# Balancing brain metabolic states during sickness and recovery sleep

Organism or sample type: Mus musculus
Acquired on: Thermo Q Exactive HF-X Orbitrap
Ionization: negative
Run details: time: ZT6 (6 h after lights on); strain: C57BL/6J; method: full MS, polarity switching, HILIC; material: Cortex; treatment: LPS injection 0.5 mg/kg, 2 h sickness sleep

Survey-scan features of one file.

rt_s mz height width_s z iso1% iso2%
9 121.0292 4.6e6 27 - - -
13 107.0360 6.3e5 7 - - -
13 82.0409 5.3e5 5 - - -
13 132.0563 5.0e5 6 - - -
13 145.0516 4.2e5 5 - - -
13 136.0512 3.7e5 7 - - -
13 120.0564 3.4e5 7 - - -
13 148.0513 3.1e5 6 - - -
13 150.0669 3.0e5 5 - - -
13 81.0456 2.9e5 5 - - -
16 166.9933 1.1e6 30 - - -
17 93.0343 4.8e6 8 - - -
17 112.0513 1.3e6 8 - - -
19 87.0449 3.7e6 3 - - -
20 93.0343 4.6e6 8 - - -
20 85.0293 8.6e5 6 - - -
20 112.9853 8.0e5 6 - - -
21 121.0293 4.4e6 7 - - -
21 138.0193 3.6e6 17 - - -
21 165.0405 8.9e5 16 - - -
22 87.0450 3.9e6 7 - - -
22 143.1074 3.8e6 17 - - -
22 112.0514 1.3e6 10 - - -
25 96.9694 2.0e6 7 - - -
26 93.0344 4.6e6 7 - - -
26 73.0293 3.5e6 18 - - -
26 129.0918 2.8e6 7 - - -
27 174.0404 3.1e6 8 - - -
27 123.0213 4.4e5 10 - - -
29 128.0350 4.8e6 8 - - -
30 91.0299 3.9e5 13 - - -
33 93.0343 4.9e6 11 - - -
33 143.1073 3.9e6 21 - - -
33 138.0193 3.7e6 21 - - -
33 129.0918 2.8e6 24 - - -
33 93.0011 9.0e5 18 - - -
34 84.0089 1.3e6 31 - - -
34 165.0404 8.6e5 11 - - -
34 85.0293 8.1e5 19 - - -
36 112.0513 1.4e6 8 - - -
37 166.9932 1.1e6 8 - - -
38 93.0343 4.6e6 7 - - -
38 87.0449 3.8e6 8 - - -
39 112.0513 1.2e6 8 - - -
39 123.0213 5.0e5 7 - - -
39 78.9588 4.8e5 26 - - -
41 96.9694 2.0e6 24 - - -
42 106.0408 4.6e6 10 1 6 -
42 132.0563 5.3e5 5 - - -
42 120.0564 3.3e5 10 - - -
44 166.9933 1.1e6 6 - - -
45 101.0605 4.7e6 18 - - -
46 93.0343 4.6e6 7 - - -
47 121.0292 4.5e6 5 - - -
47 93.0011 9.6e5 24 - - -
51 166.9933 1.0e6 6 - - -
53 107.0360 9.0e5 6 - - -
53 163.0620 4.3e5 6 - - -
53 121.0516 3.7e5 6 - - -
54 129.0918 2.7e6 8 - - -
54 96.9694 2.1e6 8 - - -
54 165.0405 8.6e5 13 - - -
54 151.0397 6.3e5 10 - - -
54 123.0213 5.0e5 39 - - -
55 93.0343 4.8e6 13 - - -
55 143.1074 4.0e6 11 - - -
55 138.0193 3.6e6 11 - - -
55 166.9933 1.2e6 11 1 4 -
55 85.0293 8.0e5 9 - - -
57 121.0292 4.6e6 15 - - -
59 89.0242 1.5e6 31 - - -
60 128.0350 4.4e6 13 - - -
60 174.0403 3.0e6 67 - - -
60 112.0513 1.3e6 13 - - -
61 101.0605 4.8e6 22 - - -
61 87.0449 4.0e6 23 - - -
62 93.0344 4.7e6 5 - - -
62 165.0405 9.2e5 15 1 7 -
62 85.0293 8.0e5 15 1 7 -
63 116.9282 6.1e5 16 - - -
63 136.0512 3.7e5 10 - - -
67 128.0350 4.1e6 7 - - -
68 121.0292 4.6e6 15 - - -
69 106.0408 3.6e6 5 1 5 -
69 109.0404 9.1e5 14 1 6 -
69 132.0563 4.6e5 10 - - -
72 281.2478 2.5e6 3 - - -
72 865.5021 7.4e5 8 1 46 -
75 473.2816 2.6e6 9 1 32 10
75 353.2148 9.5e5 10 - - -
75 421.2257 8.1e5 9 - - -
75 334.2249 6.6e5 6 2 35 -
75 183.0100 6.3e5 8 - - -
75 353.1996 5.5e5 10 - - -
75 337.1835 4.8e5 9 - - -
75 810.5287 4.0e5 7 - - -
76 333.2557 4.8e6 9 1 17 -
76 534.9834 3.7e6 13 1 14 -
76 106.0407 2.9e6 4 - - -
76 506.9883 2.5e6 11 1 15 -
76 442.9925 2.3e6 10 1 14 -
76 309.1735 8.6e5 11 - - -
76 323.1679 8.3e5 8 1 27 -
76 369.3001 7.3e5 4 - - -
76 277.1839 7.0e5 8 - - -
76 786.5288 6.8e5 9 1 51 -
76 291.1996 6.1e5 9 - - -
76 412.9819 6.0e5 12 - - -
76 77.7929 5.7e5 8 - - -
76 81.2968 5.3e5 10 - - -
76 77.7936 5.0e5 8 - - -
76 410.2360 4.8e5 15 - - -
76 81.2976 4.5e5 11 - - -
76 397.2256 4.3e5 10 - - -
76 66.2877 4.0e5 10 - - -
76 362.2364 3.8e5 12 - - -
76 66.2882 3.4e5 10 - - -
76 305.2149 3.4e5 7 - - -
76 120.0564 3.0e5 7 - - -
76 307.1943 3.0e5 7 - - -
76 84.8008 2.9e5 10 - - -
76 388.2519 2.8e5 7 - - -
77 331.2635 3.0e6 9 1 24 -
77 329.2478 1.5e6 10 1 22 -
77 309.2793 1.4e6 11 1 20 -
77 307.2636 1.1e6 9 1 20 -
77 555.2717 1.0e6 11 1 36 -
77 885.5499 1.0e6 8 1 72 -
77 857.5185 8.4e5 6 1 45 -
77 883.5339 6.5e5 9 - - -
77 309.1522 6.4e5 8 - - -
77 304.2246 5.8e5 6 - - -
77 788.5437 5.5e5 6 - - -
77 549.3189 5.4e5 10 1 49 -
77 878.4973 4.9e5 8 1 65 -
77 515.2899 4.5e5 7 - - -
77 81.8090 4.4e5 8 - - -
77 81.8098 4.0e5 8 - - -
77 531.2718 3.8e5 8 - - -
77 295.1368 3.6e5 10 - - -
77 321.2195 3.5e5 10 - - -
77 760.5122 3.4e5 8 - - -
77 266.1468 3.3e5 9 - - -
77 166.0507 3.1e5 41 - - -
77 467.3130 2.9e5 8 - - -
77 74.2891 2.8e5 8 - - -
78 305.2475 4.7e6 9 1 22 -
78 75.8090 3.5e6 9 - - -
78 75.8097 3.1e6 9 - - -
78 301.2168 2.1e6 10 1 22 65
78 416.7601 1.9e6 8 2 46 -
78 267.2325 1.3e6 9 1 23 -
78 248.0795 1.3e6 9 - - -
78 70.3129 8.5e5 9 - - -
78 76.0598 8.1e5 10 - - -
78 583.3590 7.4e5 7 - - -
78 76.0605 7.1e5 9 - - -
78 70.3135 7.0e5 9 - - -
78 447.1334 6.9e5 10 - - -
78 319.2268 5.8e5 11 - - -
78 546.3191 5.1e5 9 - - -
78 511.2584 4.4e5 8 - - -
78 832.5131 4.3e5 8 1 50 -
78 275.2010 4.2e5 9 - - -
78 304.7755 3.8e5 7 - - -
78 301.7007 3.7e5 7 - - -
78 367.1587 3.5e5 7 - - -
78 518.2876 3.1e5 10 - - -
78 311.1220 2.9e5 6 - - -
78 535.2649 2.8e5 13 - - -
79 241.2168 1.8e6 10 1 16 -
79 509.2874 6.7e5 11 - - -
79 259.2426 6.6e5 8 - - -
79 277.2168 6.4e5 8 - - -
79 213.1856 6.3e5 10 - - -
79 256.1915 3.4e5 12 - - -
79 249.1857 2.9e5 6 - - -
80 199.1699 4.3e6 6 1 16 -
80 270.2070 4.2e6 11 1 18 -
80 277.1802 2.5e6 10 1 17 -
80 303.2771 1.4e6 6 - - -
80 269.2118 9.1e5 11 - - -
80 788.5229 8.5e5 8 1 53 -
80 750.5438 7.4e5 10 1 37 -
80 303.2483 7.4e5 8 - - -
80 271.2273 6.9e5 9 - - -
80 414.2123 6.7e5 9 - - -
80 775.5472 6.1e5 8 - - -
80 288.1192 5.0e5 4 - - -
80 295.2272 4.7e5 8 - - -
80 279.1961 4.2e5 6 - - -
80 327.2174 4.1e5 7 - - -
80 726.5441 3.7e5 7 - - -
81 790.5387 2.8e6 8 1 54 -
81 762.5072 2.7e6 8 1 40 23
81 746.5127 2.1e6 8 1 49 -
81 766.5388 1.5e6 10 1 58 -
81 772.5281 9.5e5 9 1 45 -
81 748.5279 9.0e5 9 1 46 -
81 722.5121 6.6e5 6 - - -
81 738.5077 5.5e5 12 1 55 -
81 269.1388 5.5e5 10 - - -
81 742.5388 4.7e5 14 - - -
81 225.1855 3.2e5 13 - - -
83 121.0292 4.8e6 27 - - -
83 138.0193 3.5e6 12 - - -
83 73.0293 3.0e6 11 - - -
83 299.2014 5.8e5 13 - - -
83 255.2434 4.8e5 22 - - -
83 248.5811 3.6e5 12 - - -
83 173.8583 3.6e5 8 - - -
83 313.2377 3.5e5 20 - - -
83 131.0348 3.0e5 19 - - -
84 711.4222 3.6e6 9 1 45 11
84 106.0408 2.5e6 10 - - -
84 109.0404 1.2e6 4 - - -
84 107.0360 1.1e6 8 - - -
84 774.5443 1.1e6 9 - - -
84 83.0249 1.1e6 6 - - -
84 77.2713 9.8e5 9 - - -
84 697.2906 7.4e5 11 - - -
84 77.2720 7.0e5 7 - - -
84 727.4170 4.9e5 11 - - -
84 163.0617 4.3e5 8 - - -
84 77.3828 3.4e5 6 - - -
85 165.0404 2.0e6 26 - - -
85 255.2403 1.1e6 11 - - -
85 239.0591 9.4e5 14 - - -
85 315.1957 3.9e5 8 - - -
85 735.2675 3.4e5 7 - - -
85 213.1491 3.1e5 28 - - -
86 283.2271 2.8e6 14 1 24 15
86 339.3261 1.0e6 13 1 32 -
86 284.2761 8.9e5 13 - - -
86 223.0279 6.2e5 16 - - -
86 351.2168 5.9e5 12 - - -
86 731.4037 4.5e5 11 - - -
86 92.0252 4.0e5 8 - - -
86 313.0780 3.8e5 9 - - -
86 459.0073 3.6e5 7 - - -
86 221.1543 3.6e5 32 - - -
86 367.3571 2.9e5 11 - - -
87 128.0350 4.6e6 16 - - -
87 297.2427 2.9e6 14 1 19 -
87 286.2711 4.9e5 4 - - -
87 127.0397 3.6e5 14 - - -
88 311.2950 3.0e6 13 1 22 -
88 842.5550 1.8e6 16 1 52 -
88 866.5549 1.4e6 17 1 47 -
88 255.2248 1.1e6 12 - - -
88 71.0682 1.1e6 14 - - -
88 284.2577 1.0e6 13 - - -
88 693.4116 8.4e5 11 1 49 -
88 281.8806 6.9e5 11 - - -
88 284.6570 6.7e5 12 - - -
88 310.3108 4.6e5 18 - - -
89 143.1074 4.5e6 55 - - -
89 71.0676 1.2e6 13 - - -
89 282.2706 9.8e5 14 - - -
89 619.2882 8.9e5 11 1 31 -
89 723.5947 7.7e5 10 1 52 -
89 158.1263 7.1e5 84 - - -
89 792.5391 6.7e5 14 1 37 -
89 373.2588 6.3e5 10 - - -
89 417.3215 5.5e5 13 - - -
89 870.5857 5.4e5 16 1 38 -
89 818.5548 5.3e5 7 - - -
89 189.0916 5.1e5 11 - - -
89 92.0214 5.0e5 149 - - -
89 485.2794 4.6e5 13 - - -
89 715.6093 4.2e5 9 - - -
89 395.2430 4.1e5 14 - - -
89 177.0917 3.8e5 36 - - -
90 820.5708 4.1e6 22 1 52 16
90 413.1961 4.1e6 13 1 30 5
90 283.3034 3.6e6 10 1 19 -
90 269.2480 3.2e6 16 1 26 -
90 401.2900 3.1e6 13 1 24 -
90 568.2671 1.4e6 10 1 27 -
90 299.2582 1.3e6 14 1 20 -
90 283.2489 9.8e5 11 - - -
90 285.1255 9.4e5 9 - - -
90 393.2771 7.6e5 16 - - -
90 283.2371 7.5e5 11 - - -
90 451.2442 7.5e5 11 - - -
90 219.1022 6.9e5 12 - - -
90 403.3057 6.5e5 13 - - -
90 297.2794 6.3e5 7 - - -
90 848.6011 5.3e5 16 - - -
90 673.4806 3.9e5 14 1 52 -
90 846.5858 3.5e5 19 - - -
90 433.2335 3.3e5 14 - - -
90 295.2269 3.2e5 11 - - -
90 373.2950 3.1e5 11 - - -
91 101.0605 4.8e6 11 - - -
91 296.2588 3.7e6 12 1 26 -
91 283.2241 3.5e6 12 - - -
91 133.0655 2.1e6 14 1 15 -
91 166.9932 1.4e6 142 - - -
91 344.2799 1.4e6 13 1 27 -
91 70.5708 1.2e6 17 - - -
91 314.2693 1.1e6 14 1 28 -
91 329.2689 1.1e6 14 - - -
91 255.2006 1.1e6 21 - - -
91 70.5715 1.0e6 17 - - -
91 457.1860 8.3e5 12 1 27 -
91 145.0502 8.0e5 14 - - -
91 283.2459 7.5e5 14 - - -
91 97.0292 7.1e5 20 - - -
91 283.2981 6.8e5 19 - - -
91 186.1131 6.1e5 8 - - -
91 371.2795 5.0e5 9 - - -
91 211.1335 3.7e5 27 - - -
93 283.3008 3.1e6 13 - - -
93 129.0918 3.1e6 25 - - -
93 298.2744 1.8e6 12 1 22 -
93 280.2644 1.3e6 18 - - -
93 233.1542 8.1e5 11 - - -
93 326.2695 8.0e5 13 - - -
93 794.5551 7.7e5 20 - - -
93 283.1762 5.5e5 12 - - -
93 353.2325 5.4e5 9 - - -
93 699.4963 5.0e5 18 1 66 -
93 310.2380 4.8e5 7 - - -
93 268.2639 4.7e5 13 - - -
93 758.5697 4.1e5 14 - - -
93 185.1179 3.5e5 30 - - -
93 163.0761 3.0e5 20 - - -
93 125.0968 3.0e5 23 - - -
93 552.2722 2.9e5 12 - - -
94 182.9637 2.2e6 9 - - -
94 205.1593 1.0e6 21 1 22 -
94 293.1789 9.4e5 10 - - -
94 184.9608 7.1e5 11 - - -
94 193.0865 3.7e5 19 - - -
94 385.1779 3.4e5 9 - - -
94 395.2738 3.0e5 13 - - -
94 307.2636 3.0e5 10 - - -
95 242.1758 1.9e6 7 - - -
95 312.2538 9.2e5 10 - - -
95 482.2152 9.0e5 8 - - -
95 528.3085 5.5e5 16 - - -
95 268.2279 3.6e5 8 - - -
95 421.2986 3.5e5 16 - - -
95 261.1492 3.5e5 35 - - -
95 172.1420 3.3e5 29 - - -
95 145.0866 2.9e5 10 - - -
96 101.0605 4.6e6 4 - - -
97 70.8175 2.6e6 7 - - -
97 155.1074 4.2e5 26 - - -
97 185.0274 3.7e5 9 - - -
98 112.9853 2.5e6 12 - - -
98 226.1808 5.4e5 9 - - -
98 163.1125 4.6e5 13 - - -
98 789.5761 4.2e5 10 - - -
98 153.0917 3.2e5 17 - - -
98 229.1553 2.8e5 6 - - -
99 121.0292 4.7e6 9 - - -
99 87.0449 4.3e6 6 - - -
99 500.2775 2.7e6 11 1 29 -
99 478.2930 2.6e6 12 1 27 -
99 480.3086 1.4e6 13 - - -
99 171.1023 1.1e6 22 - - -
99 462.2981 9.4e5 12 - - -
99 215.1102 4.8e5 8 - - -
99 214.0539 4.5e5 7 - - -
99 228.1599 4.2e5 4 - - -
99 99.0449 4.0e5 25 - - -
99 464.3135 3.6e5 16 - - -
99 93.0186 3.1e5 114 - - -
99 137.9402 3.1e5 13 - - -
99 791.5916 3.1e5 20 - - -
99 431.2277 3.0e5 10 - - -
100 125.0240 3.0e5 28 - - -
102 99.0085 4.5e5 12 - - -
102 436.2823 4.0e5 12 - - -
102 310.1783 3.2e5 6 - - -
103 357.2024 1.5e6 7 1 17 -
103 628.3247 5.4e5 10 - - -
103 481.3121 4.3e5 13 - - -
103 149.0604 3.8e5 17 - - -
103 112.0401 2.9e5 22 - - -
104 452.2774 1.6e6 10 1 33 -
104 584.3565 1.3e6 10 1 39 -
104 437.2663 1.3e6 9 1 25 -
104 604.3248 6.6e5 8 1 28 -
104 461.2666 6.4e5 8 - - -
104 403.0192 6.0e5 7 - - -
104 345.2061 5.1e5 8 - - -
104 457.2352 5.0e5 8 - - -
104 341.0188 4.7e5 7 - - -
104 170.1183 3.9e5 9 - - -
104 150.0669 3.2e5 15 - - -
104 155.0710 3.2e5 23 - - -
104 105.0455 3.0e5 10 - - -
104 135.0673 2.8e5 10 - - -
105 582.3405 2.8e6 9 1 29 -
105 83.0249 1.6e6 4 - - -
105 109.0404 1.5e6 7 - - -
105 157.0866 8.1e5 15 - - -
